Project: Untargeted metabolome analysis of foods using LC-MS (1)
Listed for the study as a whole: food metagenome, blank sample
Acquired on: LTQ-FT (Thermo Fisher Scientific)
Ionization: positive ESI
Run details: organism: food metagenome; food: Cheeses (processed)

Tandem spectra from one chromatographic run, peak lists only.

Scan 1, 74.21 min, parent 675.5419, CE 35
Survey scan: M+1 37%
strong (>30%): 657.4578
medium (5-30%): 265.1608 351.2723 502.3278 520.8409 543.5462 601.4783 639.0268 650.6371
weak (<5%): 514.2278

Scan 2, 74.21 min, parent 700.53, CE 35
strong (>30%): 364.3508
medium (5-30%): 266.3328 337.3376 682.4040

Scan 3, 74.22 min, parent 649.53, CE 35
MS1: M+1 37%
strong (>30%): 184.0894 631.6249
medium (5-30%): 305.3183 488.6591 517.6188 592.2300 600.4914 603.5195 611.3849 620.1792

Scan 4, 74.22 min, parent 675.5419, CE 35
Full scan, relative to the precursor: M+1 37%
strong (>30%): 450.7631 514.6046 619.9908 658.4443 659.6026
medium (5-30%): 534.2391 617.8181 657.1092

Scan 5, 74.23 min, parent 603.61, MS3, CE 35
strong (>30%): 265.1384
medium (5-30%): 190.9902 219.1646 245.2400 247.1156 275.3202 279.1208 339.3677 511.7479 529.5361

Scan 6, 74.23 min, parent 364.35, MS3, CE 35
strong (>30%): 266.3260
weak (<5%): 346.6342

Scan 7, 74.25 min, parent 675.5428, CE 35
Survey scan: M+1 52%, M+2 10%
strong (>30%): 657.5254
medium (5-30%): 240.8690 413.4696 457.3636 459.3146 533.6003 560.9378 619.2586 639.6041 643.8134

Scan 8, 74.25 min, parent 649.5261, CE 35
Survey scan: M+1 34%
strong (>30%): 184.1446 631.5856
medium (5-30%): 272.2988 481.5341 514.0037 527.1459 564.4764 582.4454 626.9509 632.6977

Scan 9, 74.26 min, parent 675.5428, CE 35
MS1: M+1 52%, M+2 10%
strong (>30%): 563.6547 643.8207 658.5057 667.0611 668.6453
medium (5-30%): 321.2552 477.3406 525.5399 558.7435 657.4626

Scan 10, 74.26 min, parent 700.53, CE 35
strong (>30%): 364.2918
medium (5-30%): 266.2779 337.2874 682.5238
weak (<5%): 362.3027

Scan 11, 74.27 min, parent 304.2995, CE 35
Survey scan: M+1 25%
strong (>30%): 212.2199 213.2037
medium (5-30%): 90.9645

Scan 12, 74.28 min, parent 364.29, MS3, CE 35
strong (>30%): 266.3140

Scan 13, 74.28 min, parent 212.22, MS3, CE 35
strong (>30%): 72.0577

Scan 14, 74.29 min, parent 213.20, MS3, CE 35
strong (>30%): 71.9219 72.7843 175.5742

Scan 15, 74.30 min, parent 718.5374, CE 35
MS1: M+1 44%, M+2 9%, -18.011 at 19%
strong (>30%): 577.5623 578.5364

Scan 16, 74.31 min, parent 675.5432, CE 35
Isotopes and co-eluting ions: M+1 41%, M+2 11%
strong (>30%): 560.2784 586.4892 628.5283 646.1277 657.5883 658.5291
medium (5-30%): 315.9732 430.8544 559.6589 612.9906

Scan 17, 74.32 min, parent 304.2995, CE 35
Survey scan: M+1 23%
strong (>30%): 212.2351
medium (5-30%): 90.8609

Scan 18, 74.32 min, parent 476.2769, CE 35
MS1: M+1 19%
strong (>30%): 335.2665
medium (5-30%): 458.3126

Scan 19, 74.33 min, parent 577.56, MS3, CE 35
strong (>30%): 265.1824
medium (5-30%): 164.5792 177.0971 221.1921 237.3201 239.0895 247.1052 303.0630 391.4363 503.5943

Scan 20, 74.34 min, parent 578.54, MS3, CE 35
strong (>30%): 265.3491
medium (5-30%): 215.4007 239.0220 245.2870 247.3059 266.4842 319.4806 321.3238 322.3836 323.3416

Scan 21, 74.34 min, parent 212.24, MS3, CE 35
strong (>30%): 156.0936

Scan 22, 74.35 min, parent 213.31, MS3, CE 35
strong (>30%): 213.2509

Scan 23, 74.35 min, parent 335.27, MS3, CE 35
strong (>30%): 123.0937 133.0175 145.1739 161.1642 163.3359 175.0429 187.2090 193.2788 243.2349 261.3782

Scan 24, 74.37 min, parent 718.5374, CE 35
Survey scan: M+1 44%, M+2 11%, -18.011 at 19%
strong (>30%): 577.5529 578.6502

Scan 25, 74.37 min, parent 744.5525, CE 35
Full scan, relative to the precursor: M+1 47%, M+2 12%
strong (>30%): 604.6854
medium (5-30%): 603.8979

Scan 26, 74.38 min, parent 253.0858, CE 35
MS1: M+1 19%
strong (>30%): 150.9996
medium (5-30%): 130.0180 151.9616 169.1145 225.2678 235.1550 236.0785 237.0624 238.2096 239.1116

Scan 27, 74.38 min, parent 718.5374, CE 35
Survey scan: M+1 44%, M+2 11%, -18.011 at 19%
strong (>30%): 578.0410 578.8030 579.6955
medium (5-30%): 666.2415

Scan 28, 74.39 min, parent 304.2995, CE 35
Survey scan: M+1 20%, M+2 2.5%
strong (>30%): 212.2447 213.2209
medium (5-30%): 90.9827
weak (<5%): 287.0676

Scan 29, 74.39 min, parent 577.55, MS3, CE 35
strong (>30%): 265.2797 503.5620
medium (5-30%): 165.8712 221.1822 237.0967 239.2188 253.2866 323.3523 416.4858
weak (<5%): 321.1834

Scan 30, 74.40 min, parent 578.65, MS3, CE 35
strong (>30%): 238.8844 239.8328 265.2805 503.5834 504.7106
medium (5-30%): 266.4532 308.3733

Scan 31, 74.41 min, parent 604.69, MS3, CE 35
strong (>30%): 195.1270 209.2911 265.2477 266.3137 322.5051 340.3847 530.7509
medium (5-30%): 190.1107 247.3439 586.7490

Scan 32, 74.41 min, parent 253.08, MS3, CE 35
strong (>30%): 151.0718 197.2380 238.2458
medium (5-30%): 104.8547 128.9729 165.2865 168.9483 195.1324 225.0495 226.2582

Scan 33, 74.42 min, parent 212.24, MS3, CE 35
strong (>30%): 68.9618 72.0106 111.2311 201.6886

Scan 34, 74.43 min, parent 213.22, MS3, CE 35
strong (>30%): 69.1129 129.4764

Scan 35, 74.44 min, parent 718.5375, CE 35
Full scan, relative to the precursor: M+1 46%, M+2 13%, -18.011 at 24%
strong (>30%): 577.5186

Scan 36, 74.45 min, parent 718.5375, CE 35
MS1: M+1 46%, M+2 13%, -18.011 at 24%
strong (>30%): 577.5340 578.5358

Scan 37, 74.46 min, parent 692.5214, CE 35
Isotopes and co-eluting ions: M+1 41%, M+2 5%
strong (>30%): 551.5392

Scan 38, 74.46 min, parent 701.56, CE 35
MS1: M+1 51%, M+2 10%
strong (>30%): 364.3031
medium (5-30%): 365.3486 683.3961
weak (<5%): 338.3266 492.2644 626.8197

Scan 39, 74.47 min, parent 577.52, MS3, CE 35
strong (>30%): 239.1584 247.3233 265.2413 503.4777
medium (5-30%): 221.2487 237.2428 285.4133 321.1891 323.3550 339.7348

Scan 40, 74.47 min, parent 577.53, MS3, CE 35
strong (>30%): 221.3843 238.6259 239.3128 247.4063 265.4144 296.2410 337.4459 339.3824 503.8416
medium (5-30%): 321.3138

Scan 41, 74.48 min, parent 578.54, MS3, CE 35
strong (>30%): 265.2847
medium (5-30%): 209.2332 237.4803 239.1038 247.2384 267.3291 337.8480 340.5594 503.5993 504.3563

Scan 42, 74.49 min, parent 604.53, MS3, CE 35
strong (>30%): 265.4464 266.3517 340.5391 529.5925 530.3224
medium (5-30%): 248.3547 344.4626 492.3873 548.4713

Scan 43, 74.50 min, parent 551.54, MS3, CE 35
strong (>30%): 211.1768 221.1279 239.0910
medium (5-30%): 179.0861 266.6654

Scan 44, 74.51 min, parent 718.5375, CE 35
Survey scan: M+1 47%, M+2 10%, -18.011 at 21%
strong (>30%): 577.6367
medium (5-30%): 577.0068

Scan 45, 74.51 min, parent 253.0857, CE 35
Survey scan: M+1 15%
strong (>30%): 151.0530
medium (5-30%): 182.8504 197.1928 217.1610 225.0430 235.0593 238.0795
weak (<5%): 209.9853 239.1063

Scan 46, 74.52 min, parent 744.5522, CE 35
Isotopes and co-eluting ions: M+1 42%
strong (>30%): 604.5851
medium (5-30%): 603.7244

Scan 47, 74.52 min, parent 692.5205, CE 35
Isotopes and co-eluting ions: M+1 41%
strong (>30%): 551.6096

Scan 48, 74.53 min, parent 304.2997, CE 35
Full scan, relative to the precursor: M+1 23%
strong (>30%): 90.9799
medium (5-30%): 136.1290 224.9524 263.0891 276.2784 286.2853
weak (<5%): 165.0086 165.9776 250.2643

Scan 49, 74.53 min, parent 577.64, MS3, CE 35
strong (>30%): 239.0342 247.3239 265.3183 321.1623 503.6848
medium (5-30%): 219.4072 221.1439 237.3897 340.6190 475.1066

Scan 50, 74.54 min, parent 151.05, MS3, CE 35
strong (>30%): 78.6533 94.8450 107.0987

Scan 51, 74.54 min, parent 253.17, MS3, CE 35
strong (>30%): 126.7982 150.9950 152.1052

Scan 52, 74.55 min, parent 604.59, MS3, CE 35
strong (>30%): 248.2094 265.4358 266.2365 321.3565 339.2687 493.6456 530.8680
medium (5-30%): 322.5307 512.5342 564.0874

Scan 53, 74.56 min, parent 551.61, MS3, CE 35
strong (>30%): 161.6774 238.7927 415.0990

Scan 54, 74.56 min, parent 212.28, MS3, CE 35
strong (>30%): 72.0224 110.8939

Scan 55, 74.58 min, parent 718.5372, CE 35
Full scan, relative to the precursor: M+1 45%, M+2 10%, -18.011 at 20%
strong (>30%): 577.5244

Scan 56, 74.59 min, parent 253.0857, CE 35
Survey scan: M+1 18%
strong (>30%): 150.9573 237.9777
medium (5-30%): 152.0430 167.0488 180.2189 183.0810 211.1217 225.1694 235.1724 239.1473

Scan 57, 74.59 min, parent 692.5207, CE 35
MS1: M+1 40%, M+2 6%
strong (>30%): 551.6659
medium (5-30%): 551.0099

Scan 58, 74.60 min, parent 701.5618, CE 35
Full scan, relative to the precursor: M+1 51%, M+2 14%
strong (>30%): 364.3034 365.3615
medium (5-30%): 337.2850 682.5186 683.6268

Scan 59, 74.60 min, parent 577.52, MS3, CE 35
strong (>30%): 265.3561
medium (5-30%): 201.3135 237.2877 239.0777 247.2941 320.3878 321.0947 339.9863 484.4065 485.5919

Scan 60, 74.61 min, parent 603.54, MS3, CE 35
strong (>30%): 247.3425 265.2600 321.2334
medium (5-30%): 195.1200 205.0212 222.9645 272.2682 529.4764
